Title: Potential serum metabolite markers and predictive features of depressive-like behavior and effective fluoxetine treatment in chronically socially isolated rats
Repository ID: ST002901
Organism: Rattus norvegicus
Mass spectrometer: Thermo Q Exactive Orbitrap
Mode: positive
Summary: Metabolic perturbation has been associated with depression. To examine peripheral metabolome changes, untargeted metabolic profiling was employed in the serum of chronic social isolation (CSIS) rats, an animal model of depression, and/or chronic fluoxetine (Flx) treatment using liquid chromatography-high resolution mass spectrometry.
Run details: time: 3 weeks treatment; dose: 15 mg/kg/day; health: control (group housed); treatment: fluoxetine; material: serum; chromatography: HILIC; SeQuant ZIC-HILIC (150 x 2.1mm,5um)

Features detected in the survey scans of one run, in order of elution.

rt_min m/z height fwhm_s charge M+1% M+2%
1.39 167.0810 1.3e5 43 - - -
1.39 140.0702 1.3e5 33 - - -
1.39 191.0809 1.2e5 26 - - -
1.39 221.1276 1.2e5 14 - - -
1.39 151.1113 1.2e5 17 - - -
1.39 167.1061 1.1e5 20 - - -
1.39 283.1528 1.1e5 17 - - -
1.39 193.0966 9.0e4 40 - - -
1.39 357.2043 8.8e4 17 - - -
1.39 267.1207 8.7e4 17 - - -
1.39 221.1529 8.2e4 17 - - -
1.39 238.0622 8.1e4 20 - - -
1.39 173.0794 7.6e4 20 - - -
1.39 121.0645 7.6e4 23 - - -
1.39 139.1113 7.0e4 33 - - -
1.39 235.1320 6.9e4 17 - - -
1.39 304.1741 6.8e4 26 - - -
1.39 269.1735 6.4e4 10 - - -
1.44 134.0961 1.0e6 20 - - -
1.44 140.1067 7.7e5 13 - - -
1.44 151.0962 6.2e5 16 - - -
1.44 184.0964 5.4e5 13 - - -
1.44 162.0909 4.5e5 20 - - -
1.44 130.0860 3.3e5 122 - - -
1.44 168.1226 3.2e5 10 - - -
1.44 197.1280 2.1e5 17 - - -
1.44 158.1171 1.4e5 10 - - -
1.44 188.1277 1.0e5 16 - - -
1.50 235.1070 1.1e6 19 - - -
1.50 256.1747 8.3e5 23 - - -
1.50 226.1431 8.2e5 13 - - -
1.50 120.0441 6.3e5 20 - - -
1.50 209.1013 3.0e5 16 - - -
1.50 315.1941 2.2e5 13 - - -
1.50 83.0564 1.2e5 19 - - -
1.50 192.1012 7.0e4 26 - - -
1.50 103.9549 5.3e4 56 - - -
1.50 384.3458 5.0e4 46 - - -
1.50 181.0854 5.0e4 26 - - -
1.50 83.0483 3.8e4 26 - - -
1.55 146.0807 1.4e6 10 - - -
1.55 344.2265 1.3e6 13 - - -
1.55 124.0389 9.8e5 13 - - -
1.55 86.0597 9.1e5 13 - - -
1.55 196.0962 9.0e5 23 - - -
1.55 300.2004 8.4e5 13 - - -
1.55 60.0445 8.3e5 19 - - -
1.55 164.0701 8.1e5 10 - - -
1.55 158.0807 7.1e5 13 - - -
1.55 172.0963 5.4e5 20 - - -
1.55 194.0806 4.9e5 13 - - -
1.55 119.0601 4.7e5 13 - - -
1.55 198.1119 4.6e5 20 - - -
1.55 160.0963 4.3e5 13 - - -
1.55 152.0702 3.9e5 13 - - -
1.55 125.0705 3.7e5 13 - - -
1.55 212.1274 3.4e5 20 - - -
1.55 251.1381 2.9e5 23 - - -
1.55 124.0753 2.8e5 13 - - -
1.55 155.0810 2.7e5 13 - - -
1.55 144.1015 2.5e5 13 - - -
1.55 220.0960 2.3e5 16 - - -
1.55 125.0957 2.2e5 13 - - -
1.55 142.0859 2.0e5 13 - - -
1.55 244.1172 1.8e5 19 - - -
1.55 214.1068 1.7e5 20 - - -
1.55 367.2101 1.6e5 20 - - -
1.55 112.0754 1.6e5 16 - - -
1.55 176.0371 1.5e5 10 - - -
1.55 144.0651 1.3e5 26 - - -
1.55 80.0494 1.3e5 13 - - -
1.55 143.0811 1.2e5 13 - - -
1.55 261.1226 1.1e5 16 - - -
1.55 190.1069 9.1e4 16 - - -
1.55 79.0414 7.5e4 29 - - -
1.55 81.0471 4.7e4 26 - - -
1.55 141.1131 3.4e4 16 - - -
1.60 219.1123 1.5e6 10 - - -
1.60 247.1070 1.2e6 19 - - -
1.60 160.0754 8.5e5 10 - - -
1.60 132.0652 7.9e5 10 - - -
1.60 388.2529 6.3e5 16 - - -
1.60 169.0967 5.2e5 13 - - -
1.60 213.1228 4.1e5 13 - - -
1.60 188.0701 3.7e5 13 - - -
1.60 110.0598 3.6e5 13 - - -
1.60 170.0807 3.4e5 13 - - -
1.60 174.0545 3.3e5 13 - - -
1.60 208.1327 2.5e5 13 - - -
1.60 128.0702 2.0e5 19 - - -
1.60 141.0655 2.0e5 13 - - -
1.60 148.0753 1.8e5 13 - - -
1.60 301.1172 1.6e5 13 - - -
1.60 182.0807 1.0e5 19 - - -
1.60 76.0392 9.6e4 13 - - -
1.60 70.0651 7.9e4 65 - - -
1.60 163.0861 5.2e4 16 - - -
1.60 131.0892 2.3e4 26 - - -
1.66 128.1067 5.5e5 10 - - -
1.66 79.0211 3.9e5 13 - - -
